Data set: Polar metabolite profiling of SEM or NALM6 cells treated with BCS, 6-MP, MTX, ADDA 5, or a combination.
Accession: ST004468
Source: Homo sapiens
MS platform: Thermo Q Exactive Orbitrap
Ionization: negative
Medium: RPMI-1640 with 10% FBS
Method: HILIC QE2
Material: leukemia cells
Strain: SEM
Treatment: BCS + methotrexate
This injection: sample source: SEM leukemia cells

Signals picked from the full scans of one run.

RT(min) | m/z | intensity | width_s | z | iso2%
18.67 | 156.956 | 3.2e5 | 28 | - | -
18.67 | 188.931 | 3.1e5 | 12 | - | -
18.69 | 268.936 | 2.2e5 | 28 | - | -
18.69 | 140.980 | 2.6e6 | 44 | - | -
18.69 | 286.891 | 1.3e6 | 29 | - | -
18.69 | 269.928 | 1.0e6 | 30 | - | -
18.69 | 522.863 | 6.5e5 | 25 | - | -
18.69 | 845.228 | 6.1e5 | 17 | - | -
18.69 | 692.785 | 3.8e5 | 21 | - | -
18.69 | 79.865 | 3.4e5 | 6 | - | -
18.69 | 454.352 | 3.3e5 | 6 | - | -
18.69 | 162.951 | 2.8e5 | 19 | - | -
18.69 | 673.798 | 2.6e5 | 16 | - | -
18.69 | 163.995 | 2.1e5 | 39 | - | -
18.69 | 825.063 | 2.1e5 | 10 | - | -
18.69 | 73.978 | 2.1e5 | 6 | - | -
18.69 | 720.768 | 2.0e5 | 14 | - | -
18.71 | 229.024 | 3.6e5 | 9 | - | -
18.72 | 96.988 | 2.2e6 | 42 | - | -
18.72 | 826.733 | 6.9e5 | 25 | - | -
18.72 | 458.827 | 5.4e5 | 27 | - | -
18.72 | 932.698 | 5.1e5 | 17 | - | -
18.72 | 163.017 | 4.9e5 | 12 | - | -
18.72 | 220.919 | 4.2e5 | 20 | - | -
18.72 | 417.903 | 2.1e5 | 9 | - | -
18.72 | 293.920 | 2.1e5 | 18 | - | -
18.74 | 206.951 | 2.2e6 | 35 | - | -
18.74 | 80.012 | 1.7e6 | 44 | - | -
18.74 | 526.829 | 1.5e6 | 23 | 1 | -
18.74 | 82.975 | 1.4e6 | 32 | - | -
18.74 | 180.927 | 1.2e6 | 38 | - | -
18.74 | 144.977 | 1.1e6 | 29 | - | -
18.74 | 256.927 | 8.7e5 | 30 | - | -
18.74 | 719.265 | 7.9e5 | 22 | - | -
18.74 | 296.919 | 7.6e5 | 23 | - | -
18.74 | 164.979 | 6.7e5 | 36 | - | -
18.74 | 789.407 | 6.7e5 | 25 | - | -
18.74 | 548.829 | 4.9e5 | 22 | - | -
18.74 | 182.924 | 4.7e5 | 30 | - | -
18.74 | 468.856 | 3.4e5 | 26 | - | -
18.74 | 82.973 | 3.3e5 | 26 | - | -
18.74 | 620.815 | 2.5e5 | 20 | - | -
18.74 | 315.902 | 2.5e5 | 8 | - | -
18.74 | 140.935 | 2.3e5 | 36 | - | -
18.76 | 401.370 | 2.4e6 | 23 | - | -
18.76 | 392.855 | 9.4e5 | 29 | - | -
18.76 | 310.935 | 2.5e6 | 29 | - | -
18.76 | 348.388 | 2.5e6 | 26 | 2 | -
18.76 | 376.907 | 2.2e6 | 29 | - | -
18.76 | 482.871 | 1.3e6 | 25 | - | -
18.76 | 442.865 | 1.1e6 | 28 | - | -
18.76 | 802.741 | 1.0e6 | 22 | - | -
18.76 | 613.301 | 8.6e5 | 19 | - | -
18.76 | 772.249 | 6.9e5 | 23 | - | -
18.76 | 580.313 | 5.6e5 | 22 | - | -
18.76 | 767.417 | 5.6e5 | 28 | - | -
18.76 | 754.086 | 5.5e5 | 23 | - | -
18.76 | 792.245 | 5.3e5 | 23 | 2 | -
18.76 | 244.963 | 4.7e5 | 29 | - | -
18.76 | 654.792 | 3.6e5 | 18 | - | -
18.76 | 951.193 | 3.1e5 | 9 | - | -
18.76 | 489.853 | 3.0e5 | 20 | - | -
18.76 | 70.313 | 2.6e5 | 13 | - | -
18.76 | 984.178 | 2.3e5 | 6 | 2 | -
18.76 | 161.977 | 2.2e5 | 16 | - | -
18.76 | 400.660 | 2.1e5 | 14 | - | -
18.76 | 574.821 | 2.1e5 | 13 | - | -
18.78 | 269.958 | 1.8e6 | 29 | 1 | -
18.78 | 666.282 | 9.7e5 | 19 | - | -
18.78 | 343.897 | 8.9e5 | 25 | - | -
18.78 | 449.861 | 3.1e5 | 22 | - | -
18.78 | 375.923 | 2.1e5 | 24 | - | -
18.79 | 368.384 | 2.4e6 | 25 | 2 | -
18.79 | 758.758 | 2.1e6 | 23 | 1 | 14
18.79 | 877.712 | 1.8e6 | 25 | 1 | -
18.79 | 908.711 | 1.6e6 | 23 | - | -
18.79 | 970.687 | 1.3e6 | 23 | 1 | -
18.79 | 864.723 | 1.3e6 | 23 | 1 | -
18.79 | 480.853 | 1.2e6 | 25 | - | -
18.79 | 203.987 | 1.2e6 | 33 | - | -
18.79 | 983.677 | 9.1e5 | 20 | - | -
18.79 | 739.261 | 8.8e5 | 17 | 2 | -
18.79 | 860.051 | 8.4e5 | 14 | - | -
18.79 | 190.956 | 8.2e5 | 35 | - | -
18.79 | 633.297 | 8.1e5 | 21 | 2 | -
18.79 | 560.317 | 6.7e5 | 23 | 2 | -
18.79 | 91.639 | 6.6e5 | 25 | - | -
18.79 | 845.729 | 4.2e5 | 16 | - | -
18.79 | 588.836 | 4.0e5 | 26 | - | -
18.79 | 895.372 | 3.8e5 | 22 | - | -
18.79 | 498.819 | 3.4e5 | 22 | - | -
18.79 | 898.209 | 3.3e5 | 13 | - | -
18.79 | 225.969 | 3.2e5 | 16 | - | -
18.79 | 103.414 | 3.1e5 | 16 | - | -
18.79 | 600.817 | 2.8e5 | 5 | - | -
18.79 | 165.974 | 2.6e5 | 22 | - | -
18.79 | 873.714 | 2.5e5 | 10 | - | -
18.79 | 222.916 | 2.3e5 | 15 | - | -
18.79 | 754.421 | 2.2e5 | 6 | - | -
18.81 | 354.892 | 2.1e5 | 6 | - | -
